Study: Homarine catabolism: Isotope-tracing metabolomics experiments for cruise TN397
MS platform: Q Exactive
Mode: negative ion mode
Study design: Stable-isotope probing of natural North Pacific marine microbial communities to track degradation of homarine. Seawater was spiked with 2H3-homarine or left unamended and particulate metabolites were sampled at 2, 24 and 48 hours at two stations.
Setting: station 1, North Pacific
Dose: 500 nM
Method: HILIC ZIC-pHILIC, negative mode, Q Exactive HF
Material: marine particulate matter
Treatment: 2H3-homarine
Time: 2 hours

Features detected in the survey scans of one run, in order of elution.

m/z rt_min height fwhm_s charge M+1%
104.0242 18.80 3.9e4 6 - -
191.0568 18.80 3.7e4 6 - -
145.0511 18.82 3.7e5 6 - -
148.0508 18.82 3.3e5 6 - -
120.0557 18.82 3.0e5 9 - -
136.0507 18.82 3.0e5 6 - -
163.0617 18.82 2.6e5 9 - -
121.0509 18.82 2.4e5 9 - -
93.0083 18.82 2.1e5 8 - -
157.0511 18.82 1.9e5 7 - -
159.0668 18.82 1.8e5 6 - -
89.0133 18.82 9.7e4 9 - -
146.0715 18.82 8.8e4 6 - -
140.0456 18.82 6.2e4 7 - -
120.0192 18.82 3.9e4 10 - -
171.0669 18.83 1.5e5 8 - -
92.0324 18.83 5.7e4 14 - -
174.0666 18.83 5.4e4 7 - -
190.0728 18.83 5.1e4 7 - -
173.0462 18.83 4.6e4 25 - -
119.0604 18.83 4.4e4 7 - -
201.0778 18.83 4.2e4 7 - -
61.0359 18.85 9.3e4 13 - -
61.9960 18.87 4.5e5 27 - -
146.0351 18.87 6.6e4 10 - -
80.0106 18.87 4.6e4 15 - -
61.2216 18.87 4.3e4 9 - -
116.9275 18.91 3.5e5 13 - -
213.0734 18.91 8.1e4 12 - -
215.0094 18.93 3.9e4 41 - -
108.0556 18.97 4.9e4 14 - -
123.0189 18.97 4.8e4 19 - -
227.0576 18.97 3.8e4 10 - -
122.0348 18.99 1.9e5 6 - -
140.0456 18.99 4.7e4 13 - -
214.0808 19.01 7.0e4 19 - -
103.0389 19.02 4.2e4 13 - -
151.0505 19.04 3.6e4 15 - -
122.0349 19.07 2.7e5 7 - -
136.0507 19.07 2.5e5 11 - -
66.0085 19.07 1.8e5 12 - -
67.0289 19.07 7.6e4 14 - -
134.0714 19.07 7.0e4 9 - -
84.0192 19.07 6.5e4 11 - -
198.0781 19.07 4.8e4 8 - -
132.0557 19.08 3.5e5 12 - -
110.0349 19.08 1.5e5 10 - -
125.0346 19.08 1.2e5 12 - -
177.0776 19.08 6.0e4 14 - -
76.0028 19.10 5.3e4 8 - -
61.0430 19.11 4.1e4 10 - -
184.0623 19.11 3.6e4 12 - -
116.9275 19.15 3.4e5 100 - -
120.0556 19.16 2.1e5 4 - -
131.0354 19.16 1.8e5 17 - -
118.0400 19.16 1.5e5 5 - -
61.0174 19.24 4.0e5 6 - -
211.9118 19.24 4.7e4 34 - -
61.9960 19.25 4.0e5 7 - -
214.0806 19.27 8.0e4 39 - -
214.0814 19.30 8.3e4 7 - -
136.0506 19.39 2.0e5 7 - -
71.0127 19.39 5.0e4 56 - -
136.9391 19.41 2.4e5 7 - -
157.0511 19.44 2.1e5 10 - -
119.0240 19.44 1.0e5 8 - -
173.0461 19.44 8.0e4 12 - -
120.0192 19.44 6.6e4 17 - -
138.0300 19.44 6.2e4 12 - -
112.0393 19.44 5.6e4 51 - -
133.0591 19.44 5.4e4 23 - -
137.0460 19.44 4.9e4 18 - -
184.0623 19.44 3.8e4 7 - -
61.0017 19.46 1.5e5 14 - -
61.0270 19.46 1.0e5 58 - -
61.0093 19.46 4.5e4 12 - -
131.0354 19.47 2.9e5 9 - -
66.0085 19.47 2.0e5 6 - -
65.9974 19.47 1.3e5 12 - -
149.0459 19.47 1.2e5 7 - -
162.0665 19.47 1.1e5 16 - -
177.0775 19.47 9.4e4 8 - -
161.0460 19.47 9.0e4 7 - -
202.0731 19.47 8.8e4 7 - -
94.0287 19.47 8.7e4 7 - -
186.0779 19.47 8.5e4 11 - -
61.0038 19.47 8.5e4 12 - -
67.0289 19.47 8.3e4 16 - -
140.0456 19.47 8.1e4 8 - -
173.0825 19.47 8.0e4 12 - -
134.0714 19.47 7.2e4 13 - -
172.0621 19.47 7.1e4 16 - -
104.0243 19.47 6.4e4 19 - -
133.0397 19.47 6.4e4 9 - -
146.0714 19.47 6.3e4 7 - -
98.0348 19.47 5.8e4 19 - -
164.0458 19.47 5.6e4 10 - -
76.0028 19.47 5.5e4 9 - -
198.0781 19.47 5.5e4 14 - -
161.0825 19.47 5.0e4 12 - -
166.0615 19.47 5.0e4 21 - -
216.0888 19.47 4.8e4 14 - -
92.0324 19.47 4.7e4 8 - -
109.9409 19.47 4.2e4 43 - -
179.0568 19.47 4.1e4 6 - -
160.0621 19.47 3.8e4 17 - -
158.0465 19.47 3.7e4 16 - -
145.0511 19.49 3.7e5 7 - -
122.0349 19.49 3.5e5 7 - -
136.0506 19.49 3.3e5 5 - -
82.0286 19.49 3.3e5 13 - -
120.0556 19.49 3.2e5 8 - -
105.0447 19.49 3.1e5 7 - -
148.0507 19.49 3.1e5 11 - -
134.0350 19.49 3.0e5 8 - -
163.0617 19.49 2.4e5 7 - -
123.0553 19.49 2.1e5 9 - -
118.0400 19.49 2.1e5 16 - -
130.0400 19.49 2.1e5 8 - -
111.0553 19.49 2.1e5 12 - -
121.0509 19.49 2.1e5 10 - -
110.0349 19.49 2.1e5 9 - -
90.0086 19.49 2.0e5 8 - -
133.0509 19.49 2.0e5 11 - -
107.0239 19.49 2.0e5 6 - -
108.0192 19.49 1.9e5 6 - -
93.0083 19.49 1.9e5 8 - -
150.0664 19.49 1.8e5 9 - -
159.0668 19.49 1.5e5 10 - -
121.0397 19.49 1.5e5 9 - -
138.0663 19.49 1.5e5 6 - -
175.0618 19.49 1.4e5 9 - -
125.0346 19.49 1.3e5 7 - -
147.0667 19.49 1.2e5 9 - -
111.0189 19.49 1.2e5 15 - -
113.0345 19.49 1.1e5 16 - -
69.0082 19.49 1.0e5 13 - -
160.0508 19.49 9.4e4 7 - -
144.0557 19.49 9.0e4 9 - -
84.0192 19.49 8.7e4 13 - -
108.0556 19.49 6.6e4 16 - -
139.0503 19.49 6.0e4 14 - -
123.0189 19.49 5.7e4 27 - -
135.0666 19.49 5.3e4 12 - -
174.0665 19.49 4.5e4 7 - -
185.0826 19.49 3.8e4 7 - -
211.9116 19.52 5.1e4 16 - -
228.0696 19.53 4.3e4 32 - -
149.9618 19.53 4.0e4 36 - -
137.9396 19.55 1.4e5 114 - -
72.9919 19.55 5.2e4 18 - -
61.9960 19.57 4.1e5 19 - -
178.9147 19.57 4.0e4 13 - -
61.2216 19.58 3.9e4 31 - -
122.0349 19.60 2.6e5 3 - -
215.0095 19.60 4.6e4 11 - -
212.2356 19.63 4.1e4 16 - -
135.9441 19.64 2.9e5 136 - -
103.0389 19.64 3.8e4 9 - -
222.9296 19.71 3.8e4 22 - -
132.0557 19.74 3.1e5 6 - -
133.0509 19.75 1.7e5 7 - -
92.0324 19.75 4.8e4 19 - -
99.0189 19.77 2.3e5 51 - -
140.0456 19.77 8.5e4 5 - -
164.0457 19.77 5.9e4 22 - -
151.0504 19.77 4.7e4 20 - -
136.0507 19.79 4.1e5 6 - -
122.0349 19.79 3.7e5 10 - -
66.0085 19.79 3.2e5 15 - -
148.0507 19.79 3.0e5 15 - -
81.0446 19.79 2.7e5 22 - -
110.0349 19.79 2.6e5 16 - -
120.0556 19.79 2.6e5 20 - -
107.0240 19.79 2.5e5 6 - -
121.0509 19.79 2.5e5 15 - -
163.0617 19.79 2.5e5 17 - -
93.0083 19.79 2.3e5 20 - -
157.0512 19.79 1.7e5 16 - -
159.0668 19.79 1.5e5 20 - -
84.0192 19.79 1.4e5 18 - -
138.0663 19.79 1.4e5 4 - -
175.0618 19.79 1.4e5 6 - -
186.0779 19.79 1.3e5 6 - -
137.0347 19.79 1.1e5 18 - -
162.0665 19.79 1.1e5 9 - -
152.0457 19.79 1.1e5 9 - -
94.0287 19.79 1.0e5 23 - -
76.0028 19.79 9.9e4 19 - -
135.0553 19.79 9.1e4 9 - -
104.0243 19.79 8.9e4 14 - -
134.0713 19.79 7.1e4 15 - -
173.0825 19.79 7.0e4 13 - -
94.0035 19.79 6.7e4 19 - -
160.0621 19.79 6.5e4 10 - -
98.0348 19.79 6.5e4 19 - -
137.0459 19.79 6.1e4 12 - -
190.0729 19.79 6.1e4 17 - -
135.0300 19.79 5.6e4 9 - -
216.0888 19.79 5.3e4 11 - -
184.0622 19.79 4.8e4 8 - -
93.0002 19.79 4.7e4 29 - -
161.0824 19.79 4.6e4 16 - -
165.0773 19.79 4.5e4 11 - -
183.0670 19.79 4.0e4 16 - -
95.0603 19.79 3.7e4 34 - -
61.0274 19.80 5.8e4 5 - -
61.0174 19.83 4.7e5 4 - -
107.0356 19.83 3.9e5 6 1 14
199.1699 19.83 3.8e4 28 - -
108.0192 19.85 2.0e5 8 - -
111.0553 19.85 1.9e5 41 - -
65.9974 19.85 1.7e5 19 - -
147.0668 19.85 1.3e5 15 - -
84.0272 19.85 5.6e4 17 - -
82.0286 19.87 3.4e5 9 - -
194.9055 19.87 4.2e4 38 - -
73.0157 19.87 4.0e4 45 - -
133.0509 19.88 1.7e5 9 - -
146.0714 19.88 7.7e4 36 - -
166.0615 19.88 7.1e4 12 - -
173.1037 19.88 6.6e4 20 - -
196.0623 19.88 3.8e4 12 - -
125.0346 19.90 1.4e5 9 - -
177.0776 19.90 9.2e4 14 - -
127.0502 19.90 8.7e4 11 - -
150.0300 19.90 5.8e4 12 - -
135.0667 19.90 3.8e4 25 - -
61.0368 19.93 5.6e4 9 - -
110.0237 19.93 4.9e4 51 - -
158.0464 19.93 4.9e4 20 - -
135.9817 19.93 3.9e4 24 - -
214.0815 19.94 5.7e4 6 - -
149.9619 19.94 3.8e4 22 - -
76.9868 19.96 1.7e5 10 - -
212.2359 19.96 4.8e4 13 - -
264.9111 19.96 4.4e4 10 - -
145.0511 19.99 3.8e5 20 - -
122.0349 19.99 3.2e5 5 - -
134.0350 19.99 2.9e5 12 - -
105.0447 19.99 2.8e5 20 - -
90.0086 19.99 2.8e5 4 - -
131.0353 19.99 2.7e5 7 - -
130.0400 19.99 2.6e5 12 - -
160.0508 19.99 8.5e4 22 - -
89.0133 19.99 8.4e4 26 - -
146.0351 19.99 8.0e4 25 - -
198.0781 19.99 4.7e4 20 - -
201.0779 19.99 4.5e4 25 - -
207.9529 19.99 4.1e4 7 - -
143.0704 20.00 3.8e4 17 - -
208.9495 20.02 4.4e4 27 - -
61.0270 20.04 8.5e4 30 - -
211.9117 20.04 4.6e4 22 - -
227.0576 20.04 4.4e4 19 - -
93.0334 20.05 2.1e5 134 - -
134.9809 20.05 1.8e5 242 - -
68.0242 20.05 8.8e4 21 - -
158.0157 20.05 4.0e4 11 - -
122.0349 20.07 1.5e5 6 - -
61.0358 20.07 9.1e4 32 - -
136.9391 20.08 3.5e5 5 - -
210.0591 20.08 1.9e5 21 - -
80.9157 20.08 1.3e5 12 - -
128.0091 20.08 4.4e4 22 - -
102.0549 20.08 4.3e4 47 - -
93.0194 20.10 9.0e4 10 - -
61.0044 20.10 6.9e4 23 - -
112.0142 20.10 5.9e4 19 - -
103.0389 20.10 4.4e4 43 - -
283.6373 20.11 4.2e4 169 - -
82.9598 20.14 5.1e4 19 - -
238.8916 20.14 3.7e4 12 - -
215.0738 20.16 1.3e5 42 - -
141.0006 20.16 1.2e5 25 - -
61.0016 20.18 2.1e5 8 - -
214.0802 20.18 1.2e5 40 - -
93.0195 20.19 7.2e4 7 - -
190.0729 20.19 4.0e4 4 - -
107.0432 20.21 1.1e5 6 - -
61.1152 20.22 1.7e5 29 - -
110.0430 20.22 7.8e4 13 - -
96.0080 20.22 6.9e4 9 - -
172.0066 20.22 3.8e4 20 - -
129.0911 20.25 1.1e5 94 - -
61.0360 20.25 1.0e5 13 - -
61.0085 20.25 8.8e4 21 - -
76.9868 20.30 2.7e5 6 - -
92.0494 20.30 1.6e5 181 - -
72.9919 20.30 5.6e4 36 - -
61.0430 20.30 4.4e4 36 - -
212.0169 20.30 3.8e4 11 - -
122.0349 20.32 4.5e5 4 - -
136.0507 20.32 4.5e5 5 - -
148.0507 20.32 4.1e5 5 - -
134.0350 20.32 4.0e5 4 - -
82.0286 20.32 4.0e5 5 - -
105.0447 20.32 3.8e5 4 - -
131.0354 20.32 3.6e5 4 - -
118.0400 20.32 3.2e5 4 - -
120.0556 20.32 3.1e5 5 - -
163.0617 20.32 3.0e5 4 - -
124.0506 20.32 2.9e5 4 - -
107.0240 20.32 2.8e5 5 - -
121.0509 20.32 2.8e5 4 - -
130.0400 20.32 2.7e5 4 - -
133.0510 20.32 2.7e5 4 - -
90.0086 20.32 2.5e5 7 - -
93.0083 20.32 2.4e5 9 - -
123.0553 20.32 2.3e5 5 - -
110.0349 20.32 2.3e5 5 - -
150.0664 20.32 2.3e5 4 - -
175.0618 20.32 2.1e5 4 - -
159.0668 20.32 2.1e5 5 - -
157.0511 20.32 2.0e5 7 - -
108.0192 20.32 2.0e5 6 - -
171.0669 20.32 1.8e5 7 - -
147.0667 20.32 1.7e5 4 - -
162.0664 20.32 1.7e5 4 - -
119.0241 20.32 1.6e5 5 - -
121.0397 20.32 1.5e5 8 - -
125.0346 20.32 1.5e5 5 - -
116.0243 20.32 1.5e5 4 - -
177.0776 20.32 1.4e5 4 - -
186.0779 20.32 1.4e5 5 - -
149.0460 20.32 1.4e5 9 - -
111.0189 20.32 1.3e5 8 - -
113.0345 20.32 1.3e5 9 - -
189.0777 20.32 1.2e5 4 - -
138.0663 20.32 1.2e5 9 - -
67.0289 20.32 1.2e5 19 - -
152.0458 20.32 1.1e5 7 - -
187.0620 20.32 1.1e5 4 - -
160.0509 20.32 1.1e5 5 - -
161.0461 20.32 1.1e5 4 - -
133.0398 20.32 1.1e5 7 - -
96.0556 20.32 1.0e5 4 - -
144.0558 20.32 1.0e5 4 - -
139.0503 20.32 9.9e4 4 - -
123.0189 20.32 8.5e4 7 - -
138.0299 20.32 8.4e4 4 - -
120.0192 20.32 8.3e4 7 - -
140.0456 20.32 8.3e4 9 - -
89.0133 20.32 8.1e4 14 - -
198.0782 20.32 8.0e4 6 - -
173.0825 20.32 8.0e4 7 - -
146.0350 20.32 7.9e4 12 - -
166.0614 20.32 7.7e4 5 - -
108.0556 20.32 7.1e4 14 - -
126.0299 20.32 4.8e4 7 - -
116.0342 20.32 3.9e4 42 - -
157.0112 20.33 6.0e4 33 - -
112.0393 20.33 5.0e4 42 - -
95.0239 20.38 3.4e5 4 - -
172.0622 20.38 7.1e4 21 - -
211.9118 20.44 6.8e4 16 - -
212.2354 20.46 4.8e4 22 - -
76.9868 20.49 1.8e5 7 - -
117.0910 20.49 4.5e4 79 - -
212.2394 20.49 4.2e4 12 - -
227.0575 20.49 4.0e4 9 - -
139.0504 20.49 3.8e4 13 - -
256.9466 20.52 6.1e4 55 - -
61.0029 20.52 5.4e4 6 - -
61.0360 20.56 8.0e4 17 - -
177.0775 20.58 5.6e4 7 - -
199.1699 20.60 3.7e4 23 - -
136.0506 20.61 2.9e5 7 - -
98.0236 20.61 2.4e5 22 - -
66.0085 20.61 2.4e5 5 - -
122.0349 20.61 2.4e5 7 - -
163.0618 20.61 1.8e5 7 - -
187.0619 20.61 5.7e4 7 - -
120.0192 20.61 5.5e4 7 - -
72.9919 20.61 5.2e4 11 - -
164.0458 20.61 5.1e4 6 - -
134.0714 20.61 4.9e4 11 - -
159.0668 20.63 8.5e4 6 - -
143.1068 20.64 1.7e5 141 - -
146.0351 20.64 4.2e4 7 - -
212.2358 20.66 4.1e4 17 - -
188.9539 20.66 3.6e4 7 - -
214.0810 20.74 7.6e4 19 - -
68.0129 20.75 3.6e5 12 - -
81.0446 20.75 1.9e5 7 - -
138.0664 20.75 6.9e4 9 - -
67.0289 20.75 5.2e4 20 - -
138.0300 20.75 3.9e4 19 - -
263.9119 20.75 3.7e4 8 - -
61.9960 20.78 4.0e5 13 - -
92.0242 20.80 3.4e5 4 - -
132.0557 20.80 3.1e5 3 - -
136.0507 20.80 2.7e5 6 - -
122.0349 20.80 2.5e5 7 - -
82.0286 20.80 2.2e5 7 - -
145.0511 20.80 2.0e5 7 - -
148.0507 20.80 1.9e5 6 - -
120.0556 20.80 1.8e5 9 - -
163.0617 20.80 1.6e5 7 - -
131.0354 20.80 1.5e5 13 - -
